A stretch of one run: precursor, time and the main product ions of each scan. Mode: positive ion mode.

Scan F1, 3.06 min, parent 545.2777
strong (>30%): 229.002 435.168 545.278
medium (5-30%): 183.041 379.105

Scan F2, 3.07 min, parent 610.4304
strong (>30%): 151.075 417.369 610.428
medium (5-30%): 482.375 557.382
weak (<5%): 175.075 441.368 593.399

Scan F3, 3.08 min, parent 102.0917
strong (>30%): 60.047 102.093
medium (5-30%): 60.083

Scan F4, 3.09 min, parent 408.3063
strong (>30%): 149.023 221.176 250.176 408.307
medium (5-30%): 81.029 133.098 164.101 266.173 279.162 286.892 391.275 391.301 391.344
weak (<5%): 94.025

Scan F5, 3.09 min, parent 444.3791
strong (>30%): 59.065 165.081 185.121 310.219 323.223 381.373 384.265 427.303 427.396
medium (5-30%): 165.089 315.185

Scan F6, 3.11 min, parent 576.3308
strong (>30%): 119.087 531.276
medium (5-30%): 235.149 263.135 307.118 397.195 397.215 411.180 558.475
weak (<5%): 133.061 531.328

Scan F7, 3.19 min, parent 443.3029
strong (>30%): 323.226
medium (5-30%): 309.209 383.249

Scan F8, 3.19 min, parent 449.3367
strong (>30%): 367.280 389.253 449.340
medium (5-30%): 59.063 104.996 117.008 147.018 165.026 243.017 315.225 389.277 414.280 417.157

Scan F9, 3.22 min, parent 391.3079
strong (>30%): 149.022
medium (5-30%): 167.033 279.160

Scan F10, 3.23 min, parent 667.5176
strong (>30%): 667.517
medium (5-30%): 309.210 323.226 607.496
weak (<5%): 383.244 415.277

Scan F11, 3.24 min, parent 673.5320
strong (>30%): 329.243 673.531
medium (5-30%): 367.283 389.271 613.505

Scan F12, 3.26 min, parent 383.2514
strong (>30%): 323.224
medium (5-30%): 383.253

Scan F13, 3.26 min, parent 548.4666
strong (>30%): 531.272 531.433 548.461
medium (5-30%): 119.084 131.092 159.112 251.201 279.234 389.369 495.406 504.457 513.416
weak (<5%): 192.929 330.247 401.224 419.305 531.470

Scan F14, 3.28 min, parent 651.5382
strong (>30%): 651.543
medium (5-30%): 59.063 184.072 307.249 367.260 591.433 591.532
weak (<5%): 399.285

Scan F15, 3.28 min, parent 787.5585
strong (>30%): 443.259 443.304 727.442 727.535
medium (5-30%): 184.073 443.273 607.498 667.522 727.499

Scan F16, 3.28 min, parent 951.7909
strong (>30%): 667.512
medium (5-30%): 309.212 323.228 607.451 607.491 667.560 891.607 891.787 951.797

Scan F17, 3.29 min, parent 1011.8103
strong (>30%): 667.501 726.424 727.537 938.703 951.696 1011.825
medium (5-30%): 667.546 951.673

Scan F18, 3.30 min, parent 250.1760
strong (>30%): 250.173
medium (5-30%): 95.084 117.083 123.088 208.103 208.176 215.122 233.102 233.156
weak (<5%): 117.090

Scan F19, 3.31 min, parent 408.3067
strong (>30%): 149.024 221.174 250.178 391.287 408.303
medium (5-30%): 81.021 94.026 113.134 136.074 164.107 167.031 178.121 192.139 206.154 220.168 248.169 261.142 266.171 362.291
weak (<5%): 71.086 221.197 263.156 279.162 362.309 373.185

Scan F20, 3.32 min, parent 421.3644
strong (>30%): 256.999 421.365
weak (<5%): 57.072 88.115 113.071 189.166 212.975 339.197

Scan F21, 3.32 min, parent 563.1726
strong (>30%): 563.172
medium (5-30%): 117.010 481.206 533.158
weak (<5%): 117.030 441.218 503.218 561.386

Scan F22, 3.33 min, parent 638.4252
strong (>30%): 638.430
medium (5-30%): 59.063 582.268
weak (<5%): 165.034 353.196 354.185 393.085 553.422 575.388 578.179 582.317

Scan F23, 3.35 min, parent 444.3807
strong (>30%): 59.063 324.227 444.378
medium (5-30%): 185.120 315.175 315.190 323.223 367.331 381.367 384.254 399.291 427.297 427.376
weak (<5%): 409.362

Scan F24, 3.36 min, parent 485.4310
strong (>30%): 100.113 485.431
medium (5-30%): 83.084 323.228 324.231 326.291 365.228 384.255 425.165 425.266 468.329 468.379
weak (<5%): 265.249 268.304 274.275 365.206 382.355 412.271 424.310 450.373

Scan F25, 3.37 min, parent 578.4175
strong (>30%): 578.416
medium (5-30%): 184.071 560.411 560.470
weak (<5%): 86.097 104.107 125.000 392.353 406.362 420.406 436.347 464.395 478.403 524.455 525.464 542.450 542.469

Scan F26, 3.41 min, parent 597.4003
strong (>30%): 219.174
medium (5-30%): 319.219 562.492 580.379
weak (<5%): 580.497

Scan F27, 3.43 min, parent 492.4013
strong (>30%): 102.127 363.172 419.233 475.296 492.402
medium (5-30%): 100.111 251.047 307.107 432.253 432.272 475.197
weak (<5%): 149.024 391.283

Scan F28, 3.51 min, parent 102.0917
strong (>30%): 60.047 102.093
medium (5-30%): 60.084

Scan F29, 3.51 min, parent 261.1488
strong (>30%): 98.975 99.979
medium (5-30%): 98.996 139.997 140.004 140.965 141.003 141.038 141.045 142.071 158.996 159.035 160.041 201.028 201.056

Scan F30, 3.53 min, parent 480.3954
strong (>30%): 88.113 89.116 480.394
medium (5-30%): 90.118 417.358 420.238 463.379 463.397 463.407
weak (<5%): 133.093

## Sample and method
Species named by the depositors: Homo sapiens
Data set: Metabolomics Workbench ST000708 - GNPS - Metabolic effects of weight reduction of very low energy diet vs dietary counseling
